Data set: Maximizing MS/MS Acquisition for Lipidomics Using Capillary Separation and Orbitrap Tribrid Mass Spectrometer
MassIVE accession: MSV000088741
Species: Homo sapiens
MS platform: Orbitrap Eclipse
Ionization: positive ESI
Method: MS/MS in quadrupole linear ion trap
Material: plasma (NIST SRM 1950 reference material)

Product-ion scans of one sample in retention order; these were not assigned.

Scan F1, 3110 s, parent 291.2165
strong (>30%): 56.919 121.039 197.096
medium (5-30%): 55.033 58.920 68.909 80.920 83.077 85.032 95.125 97.117 101.052 102.125 105.110 106.998 123.112 132.976 134.991 137.083 147.145 175.061 184.982 188.192 191.118 249.090 273.249 283.698
weak (<5%): 160.941

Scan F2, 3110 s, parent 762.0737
strong (>30%): 102.120 183.982
medium (5-30%): 88.110 166.935 185.082 221.095 223.023 298.904 301.110 347.746 360.965 361.786 362.961 418.678 431.100 497.742 502.297 505.043 507.043 510.007 514.872 538.779 539.333 556.961 567.730 620.982
weak (<5%): 229.901 281.955

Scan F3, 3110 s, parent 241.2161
strong (>30%): 54.980 56.942 69.062 70.995 83.044 95.061 97.013 102.090 105.078 109.116 185.053 223.130
medium (5-30%): 42.911 59.012 85.024 107.042 114.095 120.945 125.078 135.093 157.147 159.080 163.102 180.949 195.029 205.056 208.968 213.105

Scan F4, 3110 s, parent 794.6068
strong (>30%): 102.133 184.011
medium (5-30%): 85.956 185.124 553.153 777.556
weak (<5%): 198.877 265.117 295.300 439.859 461.023 524.732 552.822 751.580

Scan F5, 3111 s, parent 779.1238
strong (>30%): 88.092 102.131 514.026 516.694 549.781 581.935 609.027 719.030 736.957
medium (5-30%): 116.033 220.864 395.021 402.743 428.824 429.234 445.076 471.956 477.574 479.999 485.857 486.688 512.827 517.549 517.994 526.857 545.934 578.871 719.636

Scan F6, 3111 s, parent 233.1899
strong (>30%): 56.929 58.981
medium (5-30%): 69.066 70.996 81.059 93.086 95.075 99.108 105.048 107.144 108.996 119.119 121.126 128.903 131.044 134.970 145.003 148.927 159.162 163.210 172.977 174.929 177.088 186.967 190.991 214.864 215.232 216.027

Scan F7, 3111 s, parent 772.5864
strong (>30%): 184.106
medium (5-30%): 221.077 225.066 239.085 295.013 299.211 369.358
weak (<5%): 90.969 149.038 167.077 280.908 511.875 698.220

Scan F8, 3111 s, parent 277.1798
strong (>30%): 57.009 222.078 236.084
medium (5-30%): 54.984 57.946 82.997 90.995 93.041 95.066 97.066 133.000 136.935 148.979 156.887 158.024 159.048 164.058 172.140 178.123 180.084 192.003 197.244 203.128 204.064 214.056 232.230 250.203 260.013

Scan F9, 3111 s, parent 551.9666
strong (>30%): 239.057 241.042 355.765 383.763 425.915
medium (5-30%): 149.012 167.152 221.131 222.089 223.072 224.993 226.028 227.070 239.994 295.020 296.092 297.087 299.166 301.190 354.962 357.182 371.089 382.684 383.013 424.763 467.765 468.114 509.851

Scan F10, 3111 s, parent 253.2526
strong (>30%): 56.992 94.989 99.027 140.971 197.173
medium (5-30%): 58.974 69.023 81.035 83.004 84.994 96.996 107.054 123.069 133.033 135.008 147.146 151.098 161.012 169.127 179.118 189.022 193.026 207.187 209.178 211.142 225.239 228.853 229.244

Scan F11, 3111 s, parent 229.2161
strong (>30%): 100.039
medium (5-30%): 54.993 69.050 83.061 88.011 95.039 105.015 114.077 115.026 151.104
weak (<5%): 56.933 73.027 97.103 107.979

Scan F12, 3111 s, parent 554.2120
strong (>30%): 357.754 385.673 427.669 428.060 469.880
medium (5-30%): 101.990 223.190 239.054 241.120 297.053 299.234 355.007 356.387 356.768 371.142 373.106 384.905 426.917 453.340 468.850 511.908
weak (<5%): 149.079 222.043 227.131 240.242 243.030 301.208 357.160

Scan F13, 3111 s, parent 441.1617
strong (>30%): 99.035 352.188
medium (5-30%): 356.735 370.734
weak (<5%): 82.920 88.123 398.848

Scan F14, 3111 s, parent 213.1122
strong (>30%): 55.021 56.979 69.049 83.031 98.926 126.019 141.151
medium (5-30%): 67.012 71.037 73.080 79.070 83.999 84.899 88.067 107.050 111.026 120.942 125.010 134.994 139.039 142.146 149.098 156.950 167.003 171.036 177.145 185.005 195.006

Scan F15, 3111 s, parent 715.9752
strong (>30%): 384.963 426.908 468.943 510.957 514.819 542.880 578.899 605.944
medium (5-30%): 356.681 371.665 398.718 399.821 441.949 468.509 483.970 493.767 509.971 521.951 535.870 536.843 537.848 549.821 564.001 564.763 579.272 591.950 606.263 715.980

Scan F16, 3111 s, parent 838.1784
strong (>30%): 102.086 552.907 585.002
medium (5-30%): 132.964 184.039 247.122 357.997 375.944 384.979 400.910 427.041 441.792 499.810 510.616 510.921 524.949 525.921 529.975 554.974 564.695 599.218 635.313 736.013 747.931 820.308
weak (<5%): 167.142 453.052 472.313

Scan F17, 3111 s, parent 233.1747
strong (>30%): 56.998 58.942 94.946 149.059 177.022
medium (5-30%): 54.910 69.027 70.979 81.108 98.975 105.113 107.038 108.972 117.159 119.036 121.094 135.123 137.126 144.975 158.976 163.100 171.058 173.142 174.945 187.130 191.074 215.264 216.966

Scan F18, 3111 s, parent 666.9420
strong (>30%): 369.333
medium (5-30%): 147.166 161.060 215.125 257.074 431.689 500.781 515.811 542.943
weak (<5%): 95.041 97.086 102.049 109.125 135.095 149.129 388.670 416.782 417.152 458.983 487.804 624.805 625.134

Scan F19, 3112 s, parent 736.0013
strong (>30%): 102.083
medium (5-30%): 383.870 425.772 467.883 509.918 511.872 524.886 551.959 620.806 658.041 667.835
weak (<5%): 103.055 292.862 386.775 440.784 508.872 510.403 551.500 554.844 556.817 565.998 583.914 615.773 657.462

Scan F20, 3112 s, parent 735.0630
strong (>30%): 102.010 550.825
medium (5-30%): 73.992 88.089 184.061 224.755 382.805 397.890 398.360 398.740 401.408 424.986 466.858 508.922 523.931 524.314 543.776 582.970
weak (<5%): 439.758 442.277 442.675 480.730 484.883 488.053 496.421 523.143 620.011 658.542

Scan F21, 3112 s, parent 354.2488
strong (>30%): 59.001 87.030 88.067 103.042
medium (5-30%): 56.915 68.976 70.983 74.015 80.893 82.958 97.107 97.936 99.016 101.102 102.102 107.013 111.129 114.019 119.116 121.132 142.111 187.047 252.072 276.790 284.016 294.131 297.872
weak (<5%): 85.102

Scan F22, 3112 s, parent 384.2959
strong (>30%): 57.033 59.014 88.043 356.911
medium (5-30%): 60.025 68.935 71.084 81.056 83.112 86.013 106.934 117.052 123.003 125.160 135.039 143.094 197.141 212.929 214.228 226.289 240.249 247.134 284.741 321.220 324.290 328.037 338.360 356.208

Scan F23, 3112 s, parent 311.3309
strong (>30%): 221.081 224.937 239.016
medium (5-30%): 56.930 72.951 91.020 227.062
weak (<5%): 69.060 71.051 83.076 97.037 293.154

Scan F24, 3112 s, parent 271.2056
strong (>30%): 54.926 56.954 68.983 88.034 95.104 109.027 129.991 142.081 228.982
medium (5-30%): 71.037 81.025 83.115 84.994 97.135 103.085 122.883 133.046 135.169 145.127 155.159 163.109 165.128 183.161 197.130 211.220 215.115 243.115 253.245

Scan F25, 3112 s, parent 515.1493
strong (>30%): 89.108 120.911 356.998 384.747 385.285 389.024 398.898 400.007 402.676 426.819 472.844
medium (5-30%): 99.963 241.242 317.104 358.652 371.050 403.419 420.825 421.259 429.841 430.377 430.874 441.530 455.268 468.856 469.239 473.391 496.936

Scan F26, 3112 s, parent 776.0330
strong (>30%): 384.661 426.752 468.880 510.932 514.865 542.857 578.940 606.038 716.025
medium (5-30%): 102.078 315.195 356.741 357.091 399.686 400.969 425.692 427.129 440.746 441.807 483.657 484.032 495.839 511.544 526.894 549.937 552.893 579.425 591.875

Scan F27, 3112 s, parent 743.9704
strong (>30%): 412.742 454.855 496.872 511.593 512.002 538.909 620.859
medium (5-30%): 384.928 400.879 411.670 427.660 428.029 468.904 469.845 483.870 485.170 525.790 539.591 561.729 578.818 621.382 701.894
weak (<5%): 399.842 426.702 510.908 514.863 577.879 707.731

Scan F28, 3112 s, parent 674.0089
strong (>30%): 381.791 423.677 465.825 508.025 522.955 550.016
medium (5-30%): 354.050 354.875 356.734 369.659 384.025 395.739 397.069 397.972 412.040 424.090 425.756 438.906 480.056 480.671 481.060 494.843 495.872 508.900 581.684 582.095
weak (<5%): 411.430 437.799

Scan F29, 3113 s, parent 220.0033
strong (>30%): 94.983 96.057 140.957 141.996 177.948
medium (5-30%): 57.024 69.038 77.045 78.022 93.977 101.090 105.103 106.073 115.001 119.943 121.135 133.080 136.134 144.918 148.140 150.033 158.901 159.906 162.082 174.108 190.036 204.099 205.063

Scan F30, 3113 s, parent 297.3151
strong (>30%): 54.945 56.964 73.000 91.030 225.051 227.125
medium (5-30%): 58.986 69.076 71.039 74.996 80.995 83.017 85.069 93.083 95.081 96.978 108.967 121.099 125.027 135.059 226.088 229.032 255.211 279.179 280.955 283.073
weak (<5%): 208.887 237.132

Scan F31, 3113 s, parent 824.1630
strong (>30%): 88.047 102.139 483.873 511.003 525.749 526.136 552.257 552.901 584.946 608.171 656.323
medium (5-30%): 122.997 183.935 202.207 233.148 384.837 400.950 468.654 469.084 482.829 541.510 558.019 584.208 607.208 635.326 648.354 757.932 806.112

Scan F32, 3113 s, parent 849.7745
strong (>30%): 95.078 184.094 549.679 550.506 552.623 576.594
medium (5-30%): 83.117 85.007 121.048 123.134 151.055 355.140 468.354 528.993 549.349 550.075 551.216 551.810 562.359 563.703 567.926 575.560 577.459 604.696 611.121 765.097 806.587 809.326

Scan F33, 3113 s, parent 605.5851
strong (>30%): 299.238 346.416 570.386 570.691
medium (5-30%): 68.942 71.039 81.088 82.991 84.964 93.055 95.027 108.998 111.003 121.139 123.117 135.131 149.085 225.284 250.209 264.170 265.308 267.298 430.477 435.487 457.667 479.978 486.686 587.657

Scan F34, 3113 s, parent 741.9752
strong (>30%): 184.074 409.691 508.825 535.811 617.698
medium (5-30%): 88.101 103.047 107.907 282.818 299.299 324.776 398.118 410.142 424.813 451.678 466.823 478.522 495.539 514.963 516.831 522.975 524.934 529.838 576.167 618.121 680.931 717.123 722.940

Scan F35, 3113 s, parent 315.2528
strong (>30%): 56.920 68.923 81.032 85.072 87.978 91.085 92.003 93.072 98.940 139.119 149.167 150.089 158.972 215.794 216.173 226.084 227.240 239.151 256.269 257.302 260.031 274.143 297.856 299.277
medium (5-30%): 72.070 135.156 221.080 227.930

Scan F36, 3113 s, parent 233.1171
strong (>30%): 56.924 58.973 95.118 121.059 177.088 191.005 205.178 215.221
medium (5-30%): 54.990 69.012 74.045 79.068 98.960 109.010 111.109 119.062 133.093 135.019 147.042 148.928 158.983 163.115 175.117 177.946 186.997 189.104 217.131 218.189

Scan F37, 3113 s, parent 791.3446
strong (>30%): 184.055 315.299
medium (5-30%): 86.013 95.022 121.077 125.151 135.140 264.237 314.293 497.111 521.668 535.961 547.486 549.127 553.179 609.136 629.360 646.670 651.535 714.228 716.780 733.150 733.571 774.332 775.093
weak (<5%): 223.003 332.977 713.869

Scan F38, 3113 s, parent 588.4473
strong (>30%): 70.892 102.059 114.991 117.079 137.160 157.140 225.273 249.100 299.346 311.096 356.867 398.681 450.963 502.313 530.322 553.327
medium (5-30%): 80.928 146.864 154.051 272.109 314.303 394.744 399.242 453.117 485.143 486.007 505.347 534.378

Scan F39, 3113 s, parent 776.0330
strong (>30%): 427.658 468.852 510.915 511.842 543.987 580.007 606.980 716.771
medium (5-30%): 102.054 357.651 385.667 399.696 426.863 428.010 442.694 443.877 470.076 483.778 484.840 512.450 515.535 516.055 527.875 553.831 579.203 585.941 593.014 717.182

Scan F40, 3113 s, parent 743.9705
strong (>30%): 184.187 455.796 497.700 512.775 539.858 621.869
medium (5-30%): 111.059 384.809 401.767 412.850 413.811 427.736 428.140 454.656 470.068 470.893 481.744 484.810 498.038 511.890 526.885 527.267 538.911 540.369 544.957 562.883 620.913 702.905

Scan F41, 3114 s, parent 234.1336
strong (>30%): 110.998 154.992 173.019 217.094
medium (5-30%): 42.906 44.964 54.964 56.980 71.025 82.982 89.044 92.987 98.998 101.087 128.960 146.993 178.021 198.989 205.887
weak (<5%): 68.964 117.008 159.951 173.922 192.125 216.227

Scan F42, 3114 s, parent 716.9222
strong (>30%): 357.863 384.703 385.692 399.824 426.922 441.703 443.079 469.905 484.674 511.766 512.188 515.861 522.825 543.804 579.994 606.860
medium (5-30%): 355.715 356.411 400.922 467.923 468.813 478.887 483.964 510.807 523.472 537.803 565.089 565.872

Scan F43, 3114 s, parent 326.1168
strong (>30%): 241.950
medium (5-30%): 58.990 85.080 88.115 283.985 284.316
weak (<5%): 56.950 182.967

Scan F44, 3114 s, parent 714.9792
strong (>30%): 355.772 383.744 425.705 440.769 467.846 509.871 513.784 541.974 577.853 604.983
medium (5-30%): 120.995 381.903 382.794 398.830 399.691 424.842 426.101 452.739 478.825 483.015 494.668 508.738 513.093 514.957 520.601 535.980 562.881 590.975

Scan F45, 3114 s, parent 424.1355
strong (>30%): 98.988 353.758
medium (5-30%): 57.052 88.062 89.023 133.009 239.198 282.897 381.938
weak (<5%): 327.294 345.999 352.007 354.224 355.035 355.829

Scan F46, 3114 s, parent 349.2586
strong (>30%): 88.113 147.013
medium (5-30%): 56.934 58.928 59.908 71.099 85.022 99.000 100.019 109.078 113.085 115.026 121.085 149.006 162.963 184.090 203.162 212.928 228.980 233.069 273.039 290.960 307.132 332.105
weak (<5%): 137.078 231.182 293.291 321.162

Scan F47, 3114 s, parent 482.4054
strong (>30%): 71.096 87.924 88.999 102.121 133.112 142.030 177.121 183.987 283.221 382.926 398.398 398.861 447.280 465.315
medium (5-30%): 69.098 84.950 101.137 121.973 171.099 224.859 243.198 251.718 354.667 357.235 370.942 396.338 422.160 440.092

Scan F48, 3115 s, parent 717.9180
strong (>30%): 184.056 386.678 426.857 428.771 470.849 495.969 512.909 523.806 538.946 565.880 580.810 581.160
medium (5-30%): 384.687 385.330 442.818 469.670 484.748 485.109 496.746 498.957 516.705 517.619 521.787 524.647 544.864 594.012 607.857 700.726

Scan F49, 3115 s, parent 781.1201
strong (>30%): 183.995 525.003 550.857 551.914 583.938
medium (5-30%): 102.124 181.164 187.224 384.087 399.858 441.891 447.342 455.136 465.150 467.822 482.503 509.931 520.929 523.968 524.307 552.753 556.482 598.364 598.760 633.797 671.258 712.212 722.552

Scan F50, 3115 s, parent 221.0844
strong (>30%): 149.036
medium (5-30%): 72.976 75.079 91.052 93.108 177.044
weak (<5%): 44.957 56.972 69.042 95.123 109.110 121.077 208.804 209.131

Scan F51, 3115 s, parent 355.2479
strong (>30%): 72.901 90.959 285.032
medium (5-30%): 57.008 149.085 165.043 249.101 267.079 268.940 277.097
weak (<5%): 74.925 95.060 133.020 147.126 175.024
